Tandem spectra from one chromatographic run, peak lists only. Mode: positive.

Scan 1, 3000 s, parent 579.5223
# M/Z abundance
121.0151 8
123.0181 9
135.0008 13
136.0696 7
137.0336 10
149.0558 11
151.0601 8
163.0854 7
165.0777 9
221.2575 7
222.2035 7
237.1874 10
238.2035 8
239.2156 57
240.2110 42
247.1935 24
248.2333 20
265.2362 100
266.2294 98
267.2346 13
304.3461 7
321.2992 31
322.2945 48
323.3480 14
342.3951 6
504.5884 33
505.6508 8
561.5486 10

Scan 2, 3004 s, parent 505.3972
# M/Z abundance
135.0931 2
162.9564 3
251.2220 3
281.3264 3
289.7686 2
347.3245 4
375.3025 4
377.2223 3
378.4053 2
393.4502 3
404.8096 3
419.4964 3
420.4607 2
421.3940 7
433.5235 5
444.4020 2
445.4841 11
447.3826 14
449.4853 5
460.5087 3
469.4304 7
474.9935 3
477.4364 3
486.6853 8
487.5613 100
488.4036 20
489.1722 2
496.8519 11

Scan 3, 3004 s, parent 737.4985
# M/Z abundance
184.0730 100
185.0767 14
597.4863 2
605.3734 2
639.4391 17
661.4351 3

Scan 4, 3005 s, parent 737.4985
# M/Z abundance
184.0334 100
185.0103 12
639.5598 52
678.7565 4
679.6014 46
718.8024 2
719.7349 4

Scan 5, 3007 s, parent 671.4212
# M/Z abundance
94.0063 18
109.1302 21
184.0715 24
184.7922 16
195.2486 19
207.2133 26
210.9949 27
245.8924 16
251.2549 37
432.7403 19
448.2708 22
452.5539 21
473.3787 24
500.2441 42
501.2451 62
556.3030 44
557.3097 51
614.5324 100

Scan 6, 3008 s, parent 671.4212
# M/Z abundance
251.2844 12
252.8571 6
281.1518 5
365.3479 4
387.2908 5
429.4783 5
438.5185 7
477.5623 5
490.6515 6
551.7517 8
559.4789 11
573.8224 5
582.0290 7
585.3691 5
595.4730 11
607.7507 10
609.9607 6
611.6053 32
612.5310 37
613.5916 54
614.7370 39
615.5223 10
634.6631 4
635.7123 15
636.8298 9
652.6168 41
653.6466 100
654.5942 20

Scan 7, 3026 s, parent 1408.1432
# M/Z abundance
685.6821 2
686.6604 3
703.6736 81
704.6290 100
705.6050 24
717.6449 3
718.6543 4
886.1519 6
886.7694 43
887.6606 72
888.6245 25

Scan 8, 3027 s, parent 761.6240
# M/Z abundance
183.9666 100
184.9650 15
281.0435 2
522.1585 2
523.3813 7
550.6593 4
575.8515 3
576.7103 9
603.8579 3
620.5051 3
663.5442 8
702.5499 7
703.5837 12
716.8975 3
742.8792 3
743.6833 7
744.6323 9

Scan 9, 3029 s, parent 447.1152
# M/Z abundance
147.0655 7
149.0231 19
149.0448 17
149.0614 3
150.0427 3
151.0415 8
207.0328 3
223.0652 3
225.0482 2
326.9858 4
341.0166 17
342.0172 18
343.0149 100
359.0279 11
360.0283 10
361.0257 60
431.0870 13

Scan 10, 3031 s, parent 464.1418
# M/Z abundance
95.9986 4
101.8563 3
110.9331 3
147.0656 11
149.0448 23
149.0642 3
151.0415 9
227.0390 4
249.8141 3
341.0164 19
342.0179 17
343.0150 100
351.1747 3
359.0283 16
360.0282 13
361.0255 67
390.3231 3
431.0854 19

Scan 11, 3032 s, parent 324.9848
# M/Z abundance
99.0911 5
109.0947 8
127.1051 6
137.1738 5
139.0070 6
155.1499 4
167.1645 5
185.0901 4
209.1770 8
213.2634 4
229.1821 3
233.2671 5
251.2918 4
259.2954 4
261.3119 5
263.0117 4
264.9525 37
266.3291 4
267.2511 11
268.3061 3
271.3239 11
279.0272 17
282.1873 7
283.3039 7
289.3152 15
290.3589 4
307.2766 100
308.3163 15

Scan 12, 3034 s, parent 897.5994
# M/Z abundance
283.1049 14
360.3999 8
447.4762 7
513.3143 7
569.6050 10
581.5382 6
597.6111 12
613.3351 21
626.4814 7
637.7491 35
651.5424 9
654.6821 9
671.7338 8
690.7832 12
703.6687 100
712.7404 74
714.8107 13
724.4548 9
737.8859 9
799.6655 6
800.2880 8
810.5504 9
811.6178 8
820.9636 8
822.9955 9
838.0847 10
840.6403 7
879.8910 55

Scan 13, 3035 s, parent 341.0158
# M/Z abundance
81.0833 9
83.0583 8
95.0263 12
97.0758 10
109.0411 11
111.0904 5
123.0490 8
137.1207 5
151.1909 3
249.2981 4
267.2131 17
285.2887 26
323.3371 7
325.0119 100

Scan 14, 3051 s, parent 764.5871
# M/Z abundance
184.0343 10
577.6425 6
578.6779 9
579.6431 41
623.6319 16
666.6109 6
706.6454 100

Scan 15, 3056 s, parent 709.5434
# M/Z abundance
124.9998 3
184.0732 100
185.0768 35
186.0776 25
187.0809 3

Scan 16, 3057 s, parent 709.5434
# M/Z abundance
184.0234 100
184.9963 37
186.0038 21

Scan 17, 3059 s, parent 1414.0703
# M/Z abundance
706.6863 86
707.5585 100
708.5044 20
720.6463 13
721.6312 14
722.6364 3
889.6400 5
890.6689 6
1354.0601 4

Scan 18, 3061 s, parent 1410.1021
# M/Z abundance
703.6914 61
704.6801 31
706.6355 74
707.6236 38
717.6506 4
720.6528 8
721.6365 4
886.7894 2
889.6982 100
890.7271 50

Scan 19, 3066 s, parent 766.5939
# M/Z abundance
183.9819 6
267.2492 2
341.2776 6
583.4893 18
584.4663 2
624.7156 3
625.5709 52
668.6074 15
706.8647 5
707.5211 100
708.5810 58
748.6639 4
749.6019 3

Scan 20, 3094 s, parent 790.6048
# M/Z abundance
184.0070 24
603.6532 8
604.6785 11
605.6563 61
649.6190 39
692.5866 6
732.6330 100
772.6659 9

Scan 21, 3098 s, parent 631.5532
# M/Z abundance
144.9989 11
159.0459 9
161.0387 10
163.0753 16
164.0787 10
175.0746 11
177.1519 7
187.0897 9
189.1588 12
201.1180 9
203.0915 9
215.1191 9
267.2556 19
268.2289 18
271.2148 15
272.2329 15
289.2441 20
290.2119 23
327.3022 7
328.2935 9
341.3204 9
342.2991 12
345.3093 72
346.2981 100
347.2738 19
556.5798 20
557.5977 7
574.6359 9

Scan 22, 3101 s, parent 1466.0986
# M/Z abundance
732.6880 61
733.6604 100
734.6105 52
746.6426 9
747.6498 14
748.6476 8
915.6357 3
916.6804 6
917.6700 4
1407.0856 6

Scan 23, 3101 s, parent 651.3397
# M/Z abundance
181.1549 2
277.2491 13
295.2566 100
322.0386 48
341.3988 6
371.1400 3
595.3756 3
632.8295 6
633.7664 21
634.3868 74

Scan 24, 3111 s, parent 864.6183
# M/Z abundance
522.7120 3
540.5469 30
651.6138 2
653.5965 32
654.2466 2
679.6147 27
702.6575 3
733.7762 4
763.5229 7
805.6249 4
806.6564 100
846.6197 14
847.6714 2

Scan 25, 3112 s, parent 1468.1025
# M/Z abundance
124.9997 5
184.0730 100
185.0767 22
186.0774 12
735.5627 2

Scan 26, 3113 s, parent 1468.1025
# M/Z abundance
732.5945 22
733.5963 66
734.6169 100
735.6504 63
736.6700 22
746.6262 3
747.6440 10
748.6505 13
749.6671 9
750.7311 4
916.6169 2
917.6925 8
918.7747 6
1408.1075 3
1409.1196 7

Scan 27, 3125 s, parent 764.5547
# M/Z abundance
184.0243 100
255.2079 2
480.4008 3
524.3807 11
579.5858 4
623.5711 30
706.5955 2

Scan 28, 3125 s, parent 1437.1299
# M/Z abundance
704.8574 3
705.7177 61
706.6935 3
719.7380 3
732.6517 100
733.6434 4
746.6705 10
915.6779 94
916.6791 4

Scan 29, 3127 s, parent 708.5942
# M/Z abundance
124.9996 2
184.0731 100
185.0767 35
186.0775 26
187.0809 3

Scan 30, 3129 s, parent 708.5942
# M/Z abundance
184.0024 100
184.9881 35
185.9544 19
689.6537 4
690.6528 4

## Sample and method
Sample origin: Homo sapiens
Acquired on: LTQ Orbitrap Velos
Time: 12 hours
Treatment: icMERS-CoV infection
Method: lipidomics, positive mode
Material: Calu-3 2B4 cells
Data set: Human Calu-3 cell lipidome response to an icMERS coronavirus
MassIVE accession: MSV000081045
